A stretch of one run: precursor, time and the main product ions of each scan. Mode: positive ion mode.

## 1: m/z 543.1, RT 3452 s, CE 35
{524.4 / 999, 498.8 / 966, 381.3 / 807, 451.4 / 788, 525.3 / 771, 499.4 / 700, 380.3 / 536, 317.0 / 504, 507.6 / 461, 411.5 / 459, 520.6 / 427, 177.1 / 393, 513.2 / 387, 434.0 / 364, 366.9 / 337, 206.1 / 331, 481.0 / 330, 457.2 / 310, 355.2 / 309, 534.1 / 295, 356.3 / 267, 479.1 / 260}

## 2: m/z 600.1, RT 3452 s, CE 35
{560.1 / 999, 583.3 / 117, 559.1 / 109, 577.3 / 103, 582.5 / 64, 438.4 / 56, 576.4 / 37, 453.5 / 31, 570.9 / 22, 421.2 / 22}

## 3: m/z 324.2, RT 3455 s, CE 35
{268.1 / 999, 212.1 / 30}

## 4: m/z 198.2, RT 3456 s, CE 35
{96.9 / 999, 82.9 / 875, 180.0 / 689, 120.9 / 682, 68.9 / 591, 106.9 / 564, 95.0 / 513, 80.9 / 512, 110.9 / 461, 92.9 / 449, 100.0 / 418, 152.0 / 385, 113.9 / 326, 78.9 / 318, 128.0 / 277, 156.0 / 236, 66.8 / 226, 125.1 / 225, 71.9 / 202, 86.0 / 200, 70.9 / 180, 170.0 / 175}

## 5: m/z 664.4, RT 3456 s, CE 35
{611.2 / 999, 379.2 / 125, 437.1 / 84, 495.3 / 69, 205.2 / 36, 291.2 / 30, 349.8 / 27, 646.0 / 26, 277.2 / 26, 628.5 / 25, 189.2 / 24, 615.2 / 23, 191.1 / 23, 235.1 / 22, 633.2 / 22, 337.0 / 21, 421.0 / 20}

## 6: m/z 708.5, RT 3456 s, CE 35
{655.2 / 999, 481.2 / 75, 539.2 / 73, 279.1 / 57, 233.2 / 51, 664.8 / 45, 690.2 / 42, 617.7 / 38, 651.6 / 35, 365.0 / 35, 423.1 / 28, 597.3 / 27, 249.0 / 24, 203.2 / 24, 528.2 / 20, 637.3 / 20, 235.4 / 20, 263.0 / 20}

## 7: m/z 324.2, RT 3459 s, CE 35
{268.1 / 999, 212.0 / 33}

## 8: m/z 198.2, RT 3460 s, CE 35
{82.9 / 999, 96.9 / 995, 106.9 / 724, 120.9 / 633, 69.0 / 487, 180.0 / 478, 80.8 / 464, 94.9 / 457, 92.9 / 435, 114.0 / 376, 100.0 / 337, 152.0 / 325, 111.0 / 290, 78.8 / 279, 125.0 / 216, 128.0 / 206, 71.9 / 172, 66.8 / 164, 156.0 / 163, 86.0 / 133, 139.1 / 126, 135.0 / 125}

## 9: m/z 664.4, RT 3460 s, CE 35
{611.1 / 999, 379.1 / 130, 495.1 / 69, 652.9 / 66, 615.8 / 62, 232.9 / 59, 437.1 / 52, 335.2 / 48, 655.2 / 42, 652.3 / 41, 553.1 / 41, 635.7 / 34, 644.3 / 33, 625.7 / 32, 191.0 / 30, 234.9 / 30, 205.1 / 26, 534.3 / 22, 634.5 / 21}

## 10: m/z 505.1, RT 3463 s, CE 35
{257.0 / 999, 487.1 / 168, 299.1 / 134, 469.1 / 95, 365.2 / 89, 281.2 / 63, 323.2 / 43, 152.9 / 39}

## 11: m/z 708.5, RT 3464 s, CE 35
{655.1 / 999, 480.9 / 51, 672.2 / 43, 539.3 / 39, 708.2 / 35, 293.1 / 33, 678.7 / 33, 423.2 / 29, 380.9 / 28, 217.2 / 25, 437.3 / 24, 475.2 / 23, 205.0 / 20}

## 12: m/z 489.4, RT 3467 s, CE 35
{471.2 / 999, 327.3 / 340, 472.9 / 319, 415.2 / 276, 309.2 / 253, 431.1 / 241, 199.4 / 190, 435.6 / 171, 445.3 / 164, 383.2 / 162, 203.3 / 161, 459.7 / 158, 404.3 / 149, 379.3 / 142, 323.3 / 138, 482.8 / 133, 443.2 / 132, 482.1 / 131, 232.1 / 129, 461.7 / 129, 387.3 / 127, 237.0 / 111}

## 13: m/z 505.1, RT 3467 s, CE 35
{257.1 / 999, 487.2 / 161, 299.2 / 128, 365.1 / 120, 469.1 / 100, 281.1 / 66, 323.1 / 55, 153.0 / 37}

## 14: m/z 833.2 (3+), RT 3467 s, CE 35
{807.7 / 999, 1077.8 / 940, 1352.8 / 494, 535.4 / 485, 810.4 / 420, 818.4 / 394, 802.3 / 338, 943.9 / 308, 610.3 / 249, 877.3 / 249, 1619.9 / 245, 343.2 / 212, 551.4 / 187, 1144.3 / 184, 1069.8 / 182, 753.9 / 169, 811.3 / 168, 1411.9 / 167, 802.9 / 141, 1085.8 / 140, 1592.0 / 139, 808.4 / 135}

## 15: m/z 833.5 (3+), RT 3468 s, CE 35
{807.9 / 999, 810.8 / 964, 1077.7 / 584, 877.6 / 520, 944.0 / 456, 818.7 / 365, 802.4 / 315, 1085.5 / 308, 535.4 / 230, 1069.7 / 216, 1619.7 / 216, 610.4 / 215, 1144.8 / 163, 551.2 / 159, 1086.6 / 154, 798.7 / 151, 1353.5 / 147, 343.1 / 141, 1352.7 / 136, 668.9 / 134, 819.6 / 129, 1336.8 / 110}

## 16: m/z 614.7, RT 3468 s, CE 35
{420.4 / 999, 597.3 / 702, 438.5 / 535, 423.3 / 380, 421.3 / 282, 591.6 / 282, 566.1 / 225, 450.4 / 224, 384.2 / 204, 571.5 / 190, 489.0 / 169, 605.5 / 131, 596.5 / 129, 522.8 / 120, 555.6 / 115, 193.1 / 109, 553.8 / 105, 227.2 / 104, 514.5 / 104, 451.3 / 94, 351.1 / 87, 419.8 / 85}

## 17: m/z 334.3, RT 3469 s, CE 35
{316.3 / 999, 298.2 / 171, 280.4 / 35, 239.2 / 24}

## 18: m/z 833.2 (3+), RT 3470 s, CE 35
{807.9 / 999, 810.2 / 903, 973.5 / 828, 818.4 / 801, 1078.0 / 634, 877.3 / 627, 1077.3 / 621, 802.3 / 490, 1085.4 / 479, 944.0 / 452, 840.3 / 394, 810.9 / 308, 668.9 / 268, 944.7 / 263, 343.1 / 261, 815.5 / 211, 1352.9 / 193, 610.3 / 193, 1144.8 / 152, 551.5 / 147, 1509.1 / 136, 1063.8 / 128}

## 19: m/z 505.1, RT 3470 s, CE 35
{257.0 / 999, 487.0 / 204, 299.1 / 128, 469.1 / 116, 365.1 / 106, 281.0 / 76, 323.2 / 57, 152.9 / 29, 194.8 / 25, 463.3 / 20}

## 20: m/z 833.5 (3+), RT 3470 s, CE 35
{808.0 / 999, 810.7 / 479, 1077.4 / 361, 535.3 / 349, 802.3 / 323, 818.4 / 293, 1078.2 / 211, 877.4 / 155, 1144.7 / 146, 1085.6 / 108, 1069.8 / 101, 343.3 / 100, 815.1 / 99, 1068.8 / 95, 944.7 / 84, 1079.1 / 67, 610.3 / 65, 1086.5 / 63, 878.4 / 62, 551.2 / 62, 840.1 / 58, 1092.0 / 55}

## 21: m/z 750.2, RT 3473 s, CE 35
{605.5 / 999, 749.9 / 928, 728.0 / 716, 732.0 / 703, 275.2 / 587, 706.8 / 553, 660.6 / 523, 632.0 / 489, 703.5 / 487, 726.7 / 477, 732.6 / 453, 292.1 / 446, 353.1 / 429, 642.4 / 416, 708.8 / 403, 653.1 / 397, 714.0 / 390, 719.0 / 379, 471.3 / 377, 636.6 / 301, 616.1 / 245, 432.1 / 242}

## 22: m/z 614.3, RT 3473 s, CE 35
{420.3 / 999, 438.4 / 332, 468.2 / 238, 583.6 / 159, 415.1 / 142, 473.2 / 138, 533.0 / 131, 532.3 / 120, 516.2 / 113, 370.2 / 107, 597.4 / 84, 596.2 / 78, 202.0 / 77, 554.4 / 73, 572.7 / 69, 481.2 / 68, 330.5 / 65, 251.2 / 43, 378.5 / 43, 567.8 / 42, 451.9 / 40, 275.4 / 33}

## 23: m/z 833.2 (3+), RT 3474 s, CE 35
{810.5 / 999, 807.5 / 746, 943.9 / 484, 1077.5 / 364, 801.1 / 318, 1155.0 / 230, 657.3 / 181, 535.2 / 174, 603.5 / 173, 705.6 / 164, 877.6 / 145, 973.5 / 125, 490.6 / 113, 367.3 / 110, 790.7 / 103, 813.8 / 100, 713.6 / 98, 343.3 / 96, 801.7 / 92, 818.2 / 92, 1085.7 / 89, 771.9 / 87}

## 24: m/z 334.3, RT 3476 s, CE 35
{316.3 / 999, 298.3 / 224, 280.2 / 36, 239.2 / 20}

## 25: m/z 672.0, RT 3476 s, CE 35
{614.8 / 999, 409.6 / 839, 445.4 / 630, 653.5 / 611, 605.7 / 573, 641.2 / 528, 429.2 / 520, 615.5 / 470, 613.3 / 445, 509.2 / 398, 308.2 / 392, 512.3 / 392, 628.2 / 362, 635.8 / 335, 405.2 / 311, 555.2 / 303, 655.5 / 297, 492.1 / 287, 583.2 / 284, 523.3 / 279, 611.8 / 254, 353.3 / 235}

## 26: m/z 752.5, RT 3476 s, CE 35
{699.1 / 999, 525.2 / 145, 583.2 / 83, 589.9 / 76, 234.9 / 57, 279.0 / 50, 367.1 / 41, 656.0 / 41, 729.2 / 41, 733.7 / 40, 466.9 / 39, 734.9 / 35, 397.2 / 34, 736.6 / 33, 716.4 / 33, 422.8 / 31, 705.5 / 28, 641.1 / 28, 682.0 / 24, 644.2 / 22}

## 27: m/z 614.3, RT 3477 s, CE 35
{420.3 / 999, 438.4 / 394, 468.5 / 161, 437.2 / 120, 523.6 / 119, 544.3 / 78, 596.2 / 74, 331.0 / 66, 280.4 / 59, 369.2 / 59, 353.2 / 58, 199.1 / 54, 569.6 / 51, 515.2 / 51, 217.1 / 51, 517.0 / 51, 450.3 / 47, 305.6 / 37, 344.5 / 36, 358.8 / 35, 577.2 / 31, 580.3 / 30}

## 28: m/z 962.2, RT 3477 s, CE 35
{908.0 / 999, 727.1 / 520, 877.2 / 508, 962.4 / 330, 773.5 / 251, 943.5 / 182, 753.5 / 148}

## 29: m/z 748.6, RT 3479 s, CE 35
{586.3 / 999, 674.2 / 954, 552.3 / 531, 581.7 / 264, 712.1 / 228, 698.2 / 223, 730.5 / 203, 409.3 / 176, 607.1 / 176, 734.1 / 175, 686.3 / 170, 330.3 / 161, 731.7 / 153, 345.4 / 136, 411.5 / 133, 440.8 / 128, 553.7 / 127, 587.2 / 117, 723.5 / 110, 629.4 / 102, 602.1 / 77}

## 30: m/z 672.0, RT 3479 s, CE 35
{654.1 / 999, 653.3 / 878, 491.7 / 459, 379.5 / 432, 641.9 / 428, 549.4 / 389, 517.3 / 315, 621.4 / 306, 655.1 / 301, 539.8 / 299, 581.5 / 241, 529.7 / 235, 635.8 / 227, 465.3 / 222, 474.2 / 220, 611.3 / 214, 285.9 / 172, 626.2 / 161, 527.6 / 161, 469.4 / 155, 226.5 / 152, 297.0 / 152}

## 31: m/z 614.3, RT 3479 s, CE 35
{420.4 / 999, 438.2 / 621, 597.4 / 90, 578.4 / 65, 526.8 / 63, 604.7 / 60, 596.5 / 54, 450.5 / 48, 530.6 / 42, 570.9 / 37, 595.7 / 36, 280.1 / 33, 539.8 / 33, 266.1 / 32, 354.3 / 31, 568.3 / 29, 573.2 / 29, 468.0 / 29, 326.1 / 27, 525.3 / 24, 451.3 / 23, 294.1 / 22}

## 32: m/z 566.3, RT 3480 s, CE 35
{295.1 / 999, 548.3 / 952, 267.1 / 576, 530.1 / 571, 258.9 / 535, 237.1 / 441, 518.3 / 370, 314.9 / 320, 255.3 / 302, 254.6 / 269, 240.9 / 252, 556.5 / 248, 536.5 / 244, 277.1 / 235, 394.0 / 210, 417.0 / 207, 549.3 / 200, 297.5 / 191, 486.4 / 189, 411.3 / 184, 260.4 / 174, 369.0 / 173}

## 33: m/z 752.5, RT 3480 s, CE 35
{699.2 / 999, 525.0 / 137, 467.1 / 132, 234.8 / 95, 540.9 / 74, 583.4 / 63, 423.1 / 63, 465.4 / 56, 483.0 / 46, 733.5 / 45, 660.6 / 45, 424.9 / 41, 279.0 / 39, 743.5 / 37, 508.8 / 37, 381.1 / 36, 581.3 / 33, 451.1 / 32, 233.2 / 28, 673.6 / 24, 321.1 / 24, 549.5 / 21}

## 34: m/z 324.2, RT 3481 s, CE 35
{268.1 / 999, 212.0 / 29}

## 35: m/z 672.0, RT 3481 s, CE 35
{653.3 / 999, 438.9 / 390, 467.4 / 331, 655.1 / 286, 534.3 / 283, 652.6 / 271, 630.6 / 266, 478.9 / 251, 539.4 / 237, 654.1 / 190, 635.1 / 183, 541.5 / 176, 519.0 / 174, 491.4 / 172, 509.5 / 170, 561.4 / 158, 612.2 / 156, 440.9 / 151, 476.3 / 150, 466.3 / 139, 428.5 / 139, 413.5 / 135}

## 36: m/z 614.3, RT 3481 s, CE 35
{420.3 / 999, 438.2 / 252, 605.9 / 52, 583.5 / 42, 450.2 / 42, 544.9 / 32, 452.1 / 29, 380.1 / 27, 331.2 / 21, 575.8 / 21}

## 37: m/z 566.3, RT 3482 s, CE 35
{548.5 / 999, 295.3 / 796, 447.3 / 706, 313.1 / 516, 237.2 / 491, 524.6 / 427, 365.3 / 404, 403.4 / 354, 539.1 / 266, 258.9 / 260, 186.9 / 257, 315.3 / 257, 416.3 / 251, 463.3 / 234, 223.1 / 233, 543.1 / 222, 215.4 / 220, 522.4 / 204, 557.4 / 200, 368.5 / 192, 370.3 / 183, 297.3 / 183}

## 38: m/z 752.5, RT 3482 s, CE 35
{699.1 / 999, 583.1 / 136, 235.1 / 116, 467.3 / 96, 233.2 / 87, 525.5 / 67, 698.2 / 66, 688.2 / 64, 716.0 / 61, 425.1 / 54, 587.4 / 53, 599.3 / 53, 748.8 / 50, 734.3 / 49, 423.4 / 43, 365.1 / 42, 279.1 / 42, 707.2 / 39, 321.0 / 35, 641.2 / 33, 307.0 / 31, 706.2 / 29}

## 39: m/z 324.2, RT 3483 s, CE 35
{268.1 / 999, 212.1 / 35}

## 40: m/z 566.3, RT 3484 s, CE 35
{295.0 / 999, 237.1 / 862, 548.4 / 591, 267.3 / 507, 530.7 / 501, 220.7 / 414, 521.5 / 361, 520.2 / 336, 501.1 / 305, 406.0 / 301, 249.2 / 277, 557.6 / 274, 549.2 / 255, 297.3 / 252, 437.1 / 244, 446.6 / 234, 506.3 / 227, 547.4 / 227, 533.4 / 202, 369.0 / 190, 259.0 / 184, 493.2 / 182}

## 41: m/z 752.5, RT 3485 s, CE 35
{699.3 / 999, 525.3 / 149, 467.3 / 102, 583.1 / 98, 235.1 / 81, 568.4 / 59, 705.9 / 58, 688.2 / 52, 698.5 / 51, 279.2 / 46, 671.8 / 44, 323.0 / 39, 641.2 / 35, 453.1 / 35, 367.0 / 34, 730.9 / 33, 609.7 / 28, 559.2 / 26, 735.7 / 24, 249.3 / 24, 379.0 / 24, 517.6 / 23}

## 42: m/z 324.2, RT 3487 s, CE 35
{268.1 / 999, 212.0 / 32}

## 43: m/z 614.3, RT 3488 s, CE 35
{420.3 / 999, 438.2 / 587, 468.3 / 96, 596.2 / 78, 450.4 / 61, 454.7 / 48, 532.4 / 45, 334.1 / 29, 594.9 / 27, 593.5 / 25}

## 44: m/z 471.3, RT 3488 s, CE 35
{453.2 / 999, 425.3 / 484, 454.1 / 351, 429.7 / 326, 407.3 / 324, 435.5 / 252, 406.0 / 222, 471.1 / 216, 205.2 / 190, 385.0 / 168, 227.3 / 163, 409.7 / 160, 369.4 / 135, 177.1 / 117, 283.1 / 114, 410.9 / 109, 231.1 / 103, 357.0 / 96, 187.0 / 88, 173.2 / 86, 423.1 / 86, 383.4 / 82}

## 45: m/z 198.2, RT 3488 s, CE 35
{82.9 / 999, 97.0 / 849, 106.9 / 600, 80.9 / 562, 68.9 / 538, 93.0 / 507, 95.0 / 499, 121.0 / 498, 180.1 / 407, 100.0 / 381, 152.0 / 374, 114.0 / 353, 110.9 / 325, 128.1 / 315, 79.0 / 196, 124.9 / 194, 66.9 / 194, 163.0 / 180, 71.9 / 153, 156.1 / 147, 142.0 / 133, 139.1 / 129}

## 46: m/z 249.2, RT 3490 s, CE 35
{173.0 / 999, 114.9 / 319, 231.0 / 172, 116.9 / 138, 174.8 / 88, 100.8 / 65, 203.1 / 61, 193.1 / 45, 221.0 / 40, 191.1 / 40, 189.0 / 32, 207.5 / 27, 133.0 / 25}

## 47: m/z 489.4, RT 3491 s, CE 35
{471.1 / 999, 453.2 / 419, 425.4 / 374, 203.1 / 349, 407.1 / 250, 427.5 / 171, 207.0 / 142, 189.2 / 122, 415.5 / 101, 283.3 / 101, 435.3 / 93, 191.1 / 90, 267.2 / 86, 327.0 / 81, 271.3 / 73, 223.1 / 66, 326.0 / 63, 370.4 / 61, 345.5 / 57, 285.2 / 53, 213.1 / 52, 205.1 / 51}

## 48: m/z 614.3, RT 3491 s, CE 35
{420.3 / 999, 438.4 / 326, 468.3 / 91, 595.4 / 45, 451.5 / 42, 597.2 / 35, 596.5 / 34, 537.7 / 32, 504.1 / 32, 577.4 / 28, 204.1 / 28, 416.0 / 27, 275.3 / 25, 471.5 / 23, 552.4 / 22, 578.3 / 22, 450.4 / 21, 323.4 / 21}

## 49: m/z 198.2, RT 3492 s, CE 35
{82.8 / 999, 97.0 / 984, 95.0 / 679, 120.9 / 628, 107.0 / 599, 180.0 / 517, 80.9 / 508, 68.8 / 479, 152.0 / 478, 92.9 / 441, 114.0 / 411, 111.0 / 385, 128.0 / 315, 100.0 / 270, 78.9 / 269, 125.0 / 236, 85.9 / 234, 71.9 / 227, 108.9 / 199, 163.0 / 161, 66.9 / 150, 170.0 / 148}

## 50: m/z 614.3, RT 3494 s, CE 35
{420.3 / 999, 438.3 / 430, 596.5 / 164, 468.7 / 110, 524.2 / 107, 450.4 / 91, 595.8 / 84, 317.1 / 47, 540.3 / 45, 315.7 / 44, 279.2 / 39, 578.6 / 35, 568.2 / 32, 573.0 / 31, 597.7 / 29, 614.1 / 28, 307.4 / 25, 584.4 / 23, 454.3 / 22, 245.4 / 21, 177.9 / 20}

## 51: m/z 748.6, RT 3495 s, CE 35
{672.1 / 999, 730.2 / 914, 725.0 / 707, 597.4 / 683, 713.2 / 588, 719.0 / 476, 651.6 / 427, 731.2 / 427, 586.5 / 391, 688.6 / 391, 712.4 / 352, 549.6 / 323, 687.3 / 311, 707.1 / 261, 568.0 / 245, 716.5 / 243, 693.5 / 242, 316.6 / 213, 728.6 / 212, 683.1 / 205, 726.4 / 196, 426.9 / 157}

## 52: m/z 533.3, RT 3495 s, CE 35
{287.2 / 999, 515.2 / 523, 505.0 / 180, 475.3 / 170, 492.1 / 146, 345.4 / 141, 442.8 / 125, 338.4 / 123, 285.2 / 120, 427.2 / 110, 281.1 / 102, 216.1 / 101, 341.0 / 99, 255.8 / 99, 489.2 / 95, 383.4 / 82, 240.4 / 71, 184.1 / 71, 385.2 / 70, 459.4 / 69, 325.2 / 65, 271.1 / 62}

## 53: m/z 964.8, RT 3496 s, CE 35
{946.6 / 999, 917.6 / 551, 452.2 / 504, 779.2 / 484, 736.4 / 413, 921.5 / 401, 949.4 / 367, 410.2 / 355, 734.4 / 288, 929.4 / 192, 655.2 / 174}

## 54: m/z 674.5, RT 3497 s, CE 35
{656.2 / 999, 512.5 / 991, 598.2 / 152, 552.5 / 150, 614.2 / 138, 656.9 / 126, 644.8 / 120, 627.9 / 114, 545.5 / 107, 511.3 / 101, 481.4 / 99, 386.2 / 93, 499.0 / 82, 467.2 / 75, 642.3 / 68, 397.1 / 64, 211.1 / 59, 600.3 / 58, 647.2 / 43, 206.8 / 42, 341.1 / 37, 624.3 / 34}

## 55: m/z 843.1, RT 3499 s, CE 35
{464.8 / 999, 789.4 / 993, 713.8 / 903, 797.4 / 578, 824.1 / 504, 825.6 / 466, 830.2 / 445, 751.1 / 389, 804.4 / 374, 606.1 / 372, 759.5 / 331, 824.8 / 329, 805.7 / 307, 704.6 / 293, 753.5 / 292, 671.5 / 280, 583.6 / 267, 631.5 / 202, 806.7 / 187, 322.4 / 180, 317.3 / 172, 453.4 / 167}

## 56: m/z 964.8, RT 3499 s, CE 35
{514.8 / 999, 915.9 / 874, 924.8 / 797, 950.1 / 587, 914.9 / 506, 932.0 / 378, 926.1 / 351, 928.3 / 346, 935.2 / 275}

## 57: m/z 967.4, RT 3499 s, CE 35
{878.4 / 999, 959.3 / 605, 727.9 / 595, 948.9 / 482, 756.1 / 338, 855.3 / 213, 933.7 / 191, 872.7 / 163, 751.1 / 109}

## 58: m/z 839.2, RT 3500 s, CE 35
{821.3 / 999, 731.3 / 836, 763.3 / 453, 805.3 / 402, 723.3 / 360, 802.7 / 317, 667.4 / 280, 778.6 / 254, 496.3 / 242, 551.7 / 206, 497.0 / 198, 779.3 / 190, 676.4 / 190, 757.3 / 180, 395.3 / 171, 529.5 / 149, 839.0 / 149, 463.0 / 147, 541.6 / 141, 820.6 / 124, 794.9 / 124, 811.9 / 100}

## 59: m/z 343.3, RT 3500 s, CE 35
{325.2 / 999, 307.2 / 33}

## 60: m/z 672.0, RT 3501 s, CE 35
{653.4 / 999, 657.0 / 453, 636.2 / 423, 634.9 / 363, 654.4 / 362, 501.0 / 328, 446.5 / 314, 584.3 / 293, 571.1 / 264, 628.3 / 252, 411.0 / 250, 663.3 / 243, 583.2 / 217, 427.2 / 213, 603.4 / 198, 608.4 / 188, 588.0 / 182, 543.3 / 137, 415.0 / 131, 412.4 / 121, 612.9 / 113, 473.1 / 103}

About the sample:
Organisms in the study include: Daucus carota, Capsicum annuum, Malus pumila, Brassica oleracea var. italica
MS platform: LTQ-FT (Thermo Fisher Scientific)
This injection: organism: Fragaria x ananassa; tissue: fruit; isolate: KDRI2022_SE62_KP015
Dataset: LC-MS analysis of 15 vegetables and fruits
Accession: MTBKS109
